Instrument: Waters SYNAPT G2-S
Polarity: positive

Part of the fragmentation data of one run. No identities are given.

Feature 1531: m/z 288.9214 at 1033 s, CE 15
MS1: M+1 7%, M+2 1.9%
#m/z (Th);Intensity
283.2473;73
282.8864;74
252.9454;82
247.0312;52
233.8438;50
220.8806;42
215.8242;70
208.9182;62
204.9099;44
196.9271;68
192.8897;55
192.8675;70
186.8758;92
180.8281;47
178.0202;67
177.9297;45
177.8662;45
172.8634;47
162.8753;71
156.8899;44
154.8949;74
152.9254;44
144.8677;44
136.9295;59
132.9052;58
125.8713;56
123.1343;100
111.9055;65

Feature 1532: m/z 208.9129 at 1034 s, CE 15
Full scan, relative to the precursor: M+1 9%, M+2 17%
#m/z (Th);Intensity
192.9234;30
175.9192;25
171.1733;48
170.9645;25
168.9561;74
162.1170;25
158.9496;46
153.9061;31
152.9058;25
151.8984;43
150.9591;75
150.9547;22
150.9289;26
150.9195;75
150.9120;45
149.9063;100
143.0217;33
138.9630;38
134.9103;25
133.9043;57
132.9038;41
124.9439;39
122.9668;61
122.9486;89
120.9529;82
111.0837;26
108.9678;38
105.0360;28

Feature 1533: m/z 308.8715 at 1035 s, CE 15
#m/z (Th);Intensity
294.8918;18
284.7157;20
274.8988;56
270.9121;23
262.8968;34
255.8556;28
253.9076;26
252.9031;29
251.9059;22
250.8981;17
242.8947;20
240.8842;70
230.9199;57
228.9026;31
224.9117;62
224.8266;21
223.1865;23
220.8643;64
212.9016;22
205.8784;18
194.9230;17
194.8756;22
190.8345;22
186.8566;26
162.9366;28
144.9323;26
123.0719;100
122.0189;20

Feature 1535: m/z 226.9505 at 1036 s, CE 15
#m/z (Th);Intensity
210.9950;67
210.0292;17
203.8600;38
196.0797;19
194.9749;17
192.9982;38
190.9358;57
186.9307;100
185.0663;29
169.9083;27
167.9163;16
167.8723;24
165.9085;37
162.9059;22
158.9683;29
151.9039;24
150.9061;78
149.9088;65
148.9124;67
147.9653;47
147.9009;30
139.9231;24
134.9017;17
116.9212;24
107.0240;17
104.0503;42

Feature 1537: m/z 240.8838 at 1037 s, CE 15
#m/z (Th);Intensity
235.8973;44
224.9168;42
203.2257;100
191.9310;49
190.8858;68
183.8853;25
182.9824;25
180.8659;26
174.8783;64
165.9108;49
153.9081;39
150.9169;38
149.9277;25
147.9005;57
147.8645;61
144.8704;57
142.9158;57
134.8936;28
132.9075;19
122.9581;31
120.9853;61
119.0598;28
116.9220;33
111.9046;50
111.0908;36
106.9660;19

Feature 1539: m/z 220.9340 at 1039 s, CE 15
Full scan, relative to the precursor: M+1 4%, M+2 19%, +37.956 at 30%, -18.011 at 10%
#m/z (Th);Intensity
204.1706;18
202.9373;12
181.0681;14
179.9294;11
178.9227;30
162.9059;22
161.0723;14
160.9092;20
158.9705;31
153.9090;42
148.9151;20
147.9104;16
145.9118;29
140.9589;93
138.9626;54
136.9708;16
134.9134;100
133.9232;14
130.9007;37
122.9631;12
122.9542;34
121.9531;31
120.9541;82
119.0816;30
118.9156;14
116.9208;37
108.0772;18
106.9667;19

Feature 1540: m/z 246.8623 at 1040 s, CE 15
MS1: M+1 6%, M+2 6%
#m/z (Th);Intensity
227.9161;12
206.9566;12
206.9146;16
200.9378;13
198.9193;13
190.8731;12
188.9050;83
187.9907;13
186.9088;13
182.9292;21
165.9124;25
162.9064;19
160.9688;14
160.9110;37
152.9215;33
145.9094;15
144.9162;100
134.9119;12
132.9164;21
132.9079;12
132.9030;21
128.9401;24
128.8945;14
127.9792;17
118.9163;24
116.9215;20
100.9293;21
100.9116;15

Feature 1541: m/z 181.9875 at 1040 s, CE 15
#m/z (Th);Intensity
164.9054;66
162.9507;33
158.9640;34
156.1107;38
146.9163;32
140.0493;23
124.1452;23
123.9411;36
122.9791;84
122.9518;47
122.9404;100
120.9551;94
116.9717;50
115.0039;74
100.9363;67

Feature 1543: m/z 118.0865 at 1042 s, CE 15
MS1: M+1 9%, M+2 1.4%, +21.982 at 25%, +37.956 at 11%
#m/z (Th);Intensity
118.0900;18
118.0858;100
111.0470;32

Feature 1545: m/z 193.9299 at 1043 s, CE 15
#m/z (Th);Intensity
178.9998;13
176.2195;14
152.9023;14
151.9105;13
138.9775;39
138.9643;95
134.9576;56
134.8919;100
132.9651;45
122.9702;18
114.9479;47
114.9434;60
113.9481;13
110.0726;18
107.1029;36
107.0498;72

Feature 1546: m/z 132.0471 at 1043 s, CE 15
#m/z (Th);Intensity
132.0479;100
119.0348;45
116.6976;22

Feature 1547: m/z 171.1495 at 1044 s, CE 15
#m/z (Th);Intensity
156.9733;53
138.9655;100
133.1028;58
122.9615;40
112.9552;91
104.9715;70

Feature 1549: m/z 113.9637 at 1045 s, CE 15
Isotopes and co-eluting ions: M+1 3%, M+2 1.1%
#m/z (Th);Intensity
112.4545;55
111.3727;39
103.6875;28
100.8303;100

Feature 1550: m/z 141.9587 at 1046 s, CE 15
#m/z (Th);Intensity
130.0671;85
118.1127;100
104.0092;74
102.9984;48

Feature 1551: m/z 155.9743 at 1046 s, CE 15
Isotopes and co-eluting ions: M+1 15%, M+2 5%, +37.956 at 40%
#m/z (Th);Intensity
116.9764;63
115.9994;37
115.0531;43
114.9673;100
113.9633;80
105.1305;63

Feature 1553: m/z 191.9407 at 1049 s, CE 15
#m/z (Th);Intensity
187.8649;31
179.0667;42
175.0843;26
156.9061;27
152.9064;30
150.9120;19
140.0797;57
135.0451;73
134.8944;77
133.9111;29
132.9147;18
128.9420;23
123.9480;18
122.9673;48
118.9241;23
118.0057;17
107.0480;100

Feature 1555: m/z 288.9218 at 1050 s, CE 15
#m/z (Th);Intensity
255.0766;25
250.1716;22
249.7645;51
240.1341;25
230.8813;19
228.1441;30
227.9118;29
212.8810;25
201.8893;19
196.8723;27
194.8757;21
190.9137;30
190.8707;29
187.8873;23
186.9118;28
186.9051;41
183.7783;19
172.8615;55
172.8563;31
157.8971;20
153.9150;100
152.9046;21
148.9337;19
145.8926;22
140.9119;20
128.8706;27
127.8875;22
104.9491;62

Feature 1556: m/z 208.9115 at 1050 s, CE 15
#m/z (Th);Intensity
186.9715;17
180.9893;33
174.0157;18
172.9316;28
166.9575;11
163.9984;18
153.1886;28
152.9780;33
151.8962;14
150.9134;20
149.9072;40
146.9218;35
142.9273;13
140.9618;13
134.9626;14
134.9099;16
134.8913;17
133.9041;28
132.9037;37
130.8956;17
124.9558;23
122.9674;13
122.9464;100
120.9570;29
120.9527;78
116.9462;25
109.0405;19
106.9360;14

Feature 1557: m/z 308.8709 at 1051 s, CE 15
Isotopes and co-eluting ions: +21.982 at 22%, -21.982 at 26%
#m/z (Th);Intensity
276.9031;21
270.8872;26
259.8820;32
252.9100;58
251.9038;23
248.8424;19
245.8880;20
233.8696;31
228.8922;20
228.8811;31
224.9118;18
210.8825;39
209.8707;100
206.8986;21
206.8918;18
206.8761;27
204.9065;18
198.1062;25
196.9184;31
195.8788;23
195.8609;20
192.8930;21
182.8612;27
181.0364;28
177.8375;21
174.0124;30
156.8908;33
135.1431;28

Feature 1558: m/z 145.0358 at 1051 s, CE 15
#m/z (Th);Intensity
113.9609;55
111.1544;90
105.0722;61
104.0078;100

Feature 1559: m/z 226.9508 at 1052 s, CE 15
#m/z (Th);Intensity
210.9771;48
192.9964;34
192.9811;33
190.9340;28
185.9269;45
180.0921;35
180.0760;42
179.9556;100
172.8675;29
169.9184;28
168.9245;25
152.8749;39
151.0593;23
150.9140;47
149.9196;42
149.9062;83
148.9124;34
146.9201;34
145.8717;24
141.0654;37
140.9995;45
118.9174;86
118.9065;24
117.9084;27
112.8972;31
108.9701;23
104.9605;39
104.9534;29

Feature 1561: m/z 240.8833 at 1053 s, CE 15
#m/z (Th);Intensity
230.2261;49
226.9124;58
226.0129;53
224.9159;38
214.9325;74
206.2385;77
203.1180;49
196.9543;32
195.1030;40
187.1002;82
187.0853;42
163.9200;40
161.8117;33
161.0478;30
155.0810;39
150.9154;35
144.9150;79
144.8677;63
140.9771;31
139.9897;42
138.0152;89
137.0953;77
136.8762;47
132.9212;37
132.9049;100
126.0846;75
120.9524;96
114.8561;39

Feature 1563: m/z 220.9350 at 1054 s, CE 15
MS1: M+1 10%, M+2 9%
#m/z (Th);Intensity
204.8160;28
203.9224;37
182.9681;93
179.9265;50
175.0335;45
166.1157;37
165.0284;37
164.9095;26
162.9617;53
162.9077;100
152.9010;25
148.9070;43
145.9112;43
138.9603;35
136.0158;72
135.0486;60
134.9016;35
132.9158;57
128.9079;37
126.0626;83
122.9605;57
122.9489;33
121.0282;33
120.9546;38
116.9207;23
104.9043;38

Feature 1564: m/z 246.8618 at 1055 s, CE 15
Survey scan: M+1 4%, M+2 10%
#m/z (Th);Intensity
230.9443;21
224.9233;20
209.9259;23
208.9111;47
204.9282;17
200.9392;23
198.9346;18
188.9043;96
182.9359;31
182.9263;45
172.9479;18
165.9132;38
164.9218;32
162.9112;20
162.9061;20
160.9912;15
160.9103;53
159.1164;28
156.9588;21
149.9062;20
145.9165;29
144.9223;26
144.9165;100
139.8747;24
134.9114;22
132.9047;42
118.9157;17
116.9215;31

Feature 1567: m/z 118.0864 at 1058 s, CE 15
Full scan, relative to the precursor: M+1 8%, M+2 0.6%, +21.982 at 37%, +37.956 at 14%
#m/z (Th);Intensity
118.0853;100

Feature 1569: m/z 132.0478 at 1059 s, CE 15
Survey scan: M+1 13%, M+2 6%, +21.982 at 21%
#m/z (Th);Intensity
132.0474;100
117.0573;48

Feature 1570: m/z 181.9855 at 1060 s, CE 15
#m/z (Th);Intensity
168.0668;30
158.9661;26
141.9607;84
140.9595;59
138.0078;22
122.9528;100
122.9444;55
120.9795;68
113.9655;64
100.0134;43

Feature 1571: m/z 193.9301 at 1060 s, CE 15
#m/z (Th);Intensity
178.9509;21
165.0694;13
156.9717;16
152.9046;18
152.0584;11
135.9661;9
135.0427;38
134.9112;11
134.8920;17
133.0808;13
127.0978;18
124.0351;24
120.9547;32
120.9503;62
113.9563;14
113.9402;24
109.0560;17
107.0490;100
102.9548;16

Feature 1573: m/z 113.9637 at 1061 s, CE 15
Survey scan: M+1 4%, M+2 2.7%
#m/z (Th);Intensity
106.8868;67
104.2161;100
103.8104;79
100.8806;100

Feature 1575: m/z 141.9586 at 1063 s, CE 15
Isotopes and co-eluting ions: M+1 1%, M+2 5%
#m/z (Th);Intensity
122.0194;46
110.1118;62
104.0095;90
102.0132;100
